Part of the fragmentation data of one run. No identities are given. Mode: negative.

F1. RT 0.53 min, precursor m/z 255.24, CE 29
88.83 10
149.05 3
152.89 6
184.98 3
191.77 3
193.20 12
195.16 3
197.12 5
211.05 8
212.43 5
226.98 12
230.12 2
234.41 3
237.11 49
238.49 2
239.25 4
241.97 6
255.44 100

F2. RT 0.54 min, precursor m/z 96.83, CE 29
52.74 4
96.84 100

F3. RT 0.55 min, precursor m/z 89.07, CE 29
88.00 9
88.77 100

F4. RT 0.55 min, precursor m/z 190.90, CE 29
110.69 100
172.78 34

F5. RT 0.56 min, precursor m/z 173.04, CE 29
84.75 3
110.78 56
128.94 100

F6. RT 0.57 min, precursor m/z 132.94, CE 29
114.80 17
132.86 100

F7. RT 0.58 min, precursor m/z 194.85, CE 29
96.88 100
132.88 10

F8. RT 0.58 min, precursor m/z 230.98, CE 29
96.75 100
132.75 11

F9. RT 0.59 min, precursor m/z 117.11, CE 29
71.90 1
72.90 1
98.95 1
116.89 100

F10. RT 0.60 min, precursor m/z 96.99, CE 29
52.94 1
79.01 1
79.99 1
96.74 100

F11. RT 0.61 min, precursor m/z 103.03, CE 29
58.81 3
88.78 1
102.89 100

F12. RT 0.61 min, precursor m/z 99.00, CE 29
54.70 2
98.63 100

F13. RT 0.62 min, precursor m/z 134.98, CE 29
74.76 2
88.84 4
115.92 2
116.94 8
134.88 100

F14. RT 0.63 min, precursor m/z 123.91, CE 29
61.69 80
79.67 58
123.77 100

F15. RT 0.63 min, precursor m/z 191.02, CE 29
70.77 5
84.85 72
86.90 17
92.89 42
108.94 21
110.71 39
126.87 100
128.07 9
128.97 34
130.93 7
131.84 12
146.85 48
152.81 4
154.88 9
170.99 25
172.80 93
173.87 5
190.97 63

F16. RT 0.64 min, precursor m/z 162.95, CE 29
61.67 62
117.76 100
118.78 5
162.76 58

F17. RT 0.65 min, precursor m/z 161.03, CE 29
116.79 100
117.82 28

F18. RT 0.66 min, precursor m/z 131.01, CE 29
112.86 29
113.88 1
130.94 100

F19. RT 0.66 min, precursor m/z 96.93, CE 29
52.62 2
96.70 100

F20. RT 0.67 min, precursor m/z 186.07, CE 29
90.95 20
91.82 27
92.98 24
115.98 16
116.95 15
121.88 13
122.85 15
123.87 57
124.91 8
134.88 10
145.89 10
146.95 44
147.88 51
149.02 15
155.03 9
165.88 24
166.91 100
167.87 69

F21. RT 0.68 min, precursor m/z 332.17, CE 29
126.97 5
144.96 100

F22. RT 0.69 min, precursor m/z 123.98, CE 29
59.74 4
61.21 17
61.89 100
79.12 24
79.78 78
90.72 9
91.75 28
92.79 16
103.94 39
104.80 88
105.91 15
123.89 30

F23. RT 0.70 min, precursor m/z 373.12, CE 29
123.91 6
165.87 3
166.94 4
184.00 6
185.06 45
185.99 100
187.05 4
283.10 5
284.17 4
309.98 4
311.03 7

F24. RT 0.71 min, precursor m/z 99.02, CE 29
54.78 2
98.65 100

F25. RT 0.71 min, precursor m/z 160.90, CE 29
116.87 100

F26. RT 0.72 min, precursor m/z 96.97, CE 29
52.81 1
96.77 100

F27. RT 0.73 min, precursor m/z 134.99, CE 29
74.77 4
88.82 7
90.68 100
116.03 6
116.84 16
134.74 99

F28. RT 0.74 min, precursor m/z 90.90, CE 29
88.90 1
90.89 100

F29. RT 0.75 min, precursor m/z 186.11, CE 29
90.95 6
91.89 7
92.90 7
115.94 5
116.95 4
121.92 5
122.93 4
123.86 15
134.85 4
145.83 4
146.84 11
147.87 16
148.91 5
166.02 13
166.92 30
167.90 100
168.85 18

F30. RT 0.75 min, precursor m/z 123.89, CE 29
61.70 94
79.68 64
123.81 100

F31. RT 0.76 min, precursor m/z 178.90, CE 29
88.76 6
118.83 6
134.60 100
142.86 10
160.92 20

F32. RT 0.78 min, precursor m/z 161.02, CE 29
116.75 100

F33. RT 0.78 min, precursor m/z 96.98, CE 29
52.77 2
96.71 100

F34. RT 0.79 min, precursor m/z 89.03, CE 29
58.92 1
74.95 1
75.88 1
88.74 100

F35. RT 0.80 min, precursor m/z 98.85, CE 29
53.02 1
54.70 3
98.65 100

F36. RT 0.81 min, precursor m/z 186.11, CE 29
90.81 5
91.84 10
92.80 8
116.89 6
121.84 5
122.84 6
123.88 19
124.99 7
140.84 8
145.94 5
146.88 17
147.92 16
149.02 6
154.75 6
165.89 9
166.89 44
167.88 100
168.94 26

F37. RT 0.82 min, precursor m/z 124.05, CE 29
61.82 100
79.64 78
123.84 32

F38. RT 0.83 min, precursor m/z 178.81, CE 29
134.75 100
142.94 5
160.99 7

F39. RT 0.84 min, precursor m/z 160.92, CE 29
116.67 100

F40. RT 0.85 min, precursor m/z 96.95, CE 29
52.72 2
96.84 100

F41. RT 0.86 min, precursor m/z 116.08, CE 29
70.95 1
91.04 1
115.80 100

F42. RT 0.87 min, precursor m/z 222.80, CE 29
178.79 100
204.96 4
222.96 7

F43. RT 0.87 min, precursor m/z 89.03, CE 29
59.06 1
70.97 1
88.80 100

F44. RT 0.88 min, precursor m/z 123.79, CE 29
61.65 100
78.67 4
79.65 71
123.69 12

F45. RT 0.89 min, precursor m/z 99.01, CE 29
54.71 4
98.72 100

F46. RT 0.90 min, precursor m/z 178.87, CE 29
134.86 100
142.95 4
160.71 7

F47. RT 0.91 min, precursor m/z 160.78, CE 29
116.73 100
132.78 4

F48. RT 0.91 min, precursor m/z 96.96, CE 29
52.73 2
96.75 100

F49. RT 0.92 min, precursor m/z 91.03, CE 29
70.91 1
72.93 1
76.89 1
90.84 100

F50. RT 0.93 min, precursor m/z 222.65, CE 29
178.67 100
204.91 6
208.93 10
209.96 3
222.87 12

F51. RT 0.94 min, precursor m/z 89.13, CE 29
87.92 14
88.82 100

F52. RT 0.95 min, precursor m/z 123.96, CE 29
61.64 100
79.51 88
104.86 5
123.71 13

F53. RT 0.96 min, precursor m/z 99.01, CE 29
54.67 5
98.75 100

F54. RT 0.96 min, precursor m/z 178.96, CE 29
134.79 100
142.96 3
160.90 5

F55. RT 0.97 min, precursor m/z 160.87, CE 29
100.85 3
116.75 100
130.90 3

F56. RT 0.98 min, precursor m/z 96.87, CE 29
52.75 2
96.68 100

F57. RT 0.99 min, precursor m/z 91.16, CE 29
88.92 1
90.83 100

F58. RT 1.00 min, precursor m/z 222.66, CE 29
100.82 5
160.89 52
178.64 100
204.93 6
208.97 8
222.87 11

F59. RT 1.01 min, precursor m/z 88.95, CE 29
59.02 1
88.75 100

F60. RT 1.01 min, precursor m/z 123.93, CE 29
61.66 100
79.12 14
79.76 68
104.87 7
123.77 15

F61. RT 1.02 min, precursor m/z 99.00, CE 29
54.00 1
54.63 3
98.69 100

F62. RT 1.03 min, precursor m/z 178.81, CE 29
90.77 3
134.74 100
142.85 3
160.74 7

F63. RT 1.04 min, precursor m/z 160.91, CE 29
100.78 7
116.83 100
130.84 7
132.91 7
160.97 3

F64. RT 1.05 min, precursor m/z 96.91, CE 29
52.72 2
96.87 100

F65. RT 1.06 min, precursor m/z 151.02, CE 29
99.88 3
150.82 100

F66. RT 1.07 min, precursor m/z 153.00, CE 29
50.65 17
51.71 26
99.89 7
100.81 7
108.91 1
132.84 1
152.91 100

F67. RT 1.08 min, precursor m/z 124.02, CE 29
61.69 100
78.63 6
79.55 69
104.73 9
123.87 18

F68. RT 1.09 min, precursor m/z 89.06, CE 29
58.96 1
76.01 1
88.69 100

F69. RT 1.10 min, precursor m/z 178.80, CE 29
134.83 100
142.89 3
160.75 8

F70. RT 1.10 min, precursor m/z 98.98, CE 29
54.78 4
70.93 1
98.74 100

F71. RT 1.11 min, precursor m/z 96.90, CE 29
52.69 2
96.67 100

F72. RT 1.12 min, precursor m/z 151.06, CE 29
58.77 1
88.76 2
98.85 2
99.92 16
100.89 1
106.84 3
107.71 2
118.91 2
121.86 6
130.80 2
131.74 3
132.92 7
136.02 2
150.90 100

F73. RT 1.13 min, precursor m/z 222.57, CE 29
177.28 3
178.61 100
199.98 3
204.90 5
208.78 5
222.89 7

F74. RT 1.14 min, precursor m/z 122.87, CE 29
77.85 27
94.87 2
122.91 100

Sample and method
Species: Nicotiana tabacum
Strain: White Burley
Method: LC-MS negative ion mode, Thermo LTQ
Material: leaf
Dataset: M-CMV infected Nicotiana tabacum
Accession: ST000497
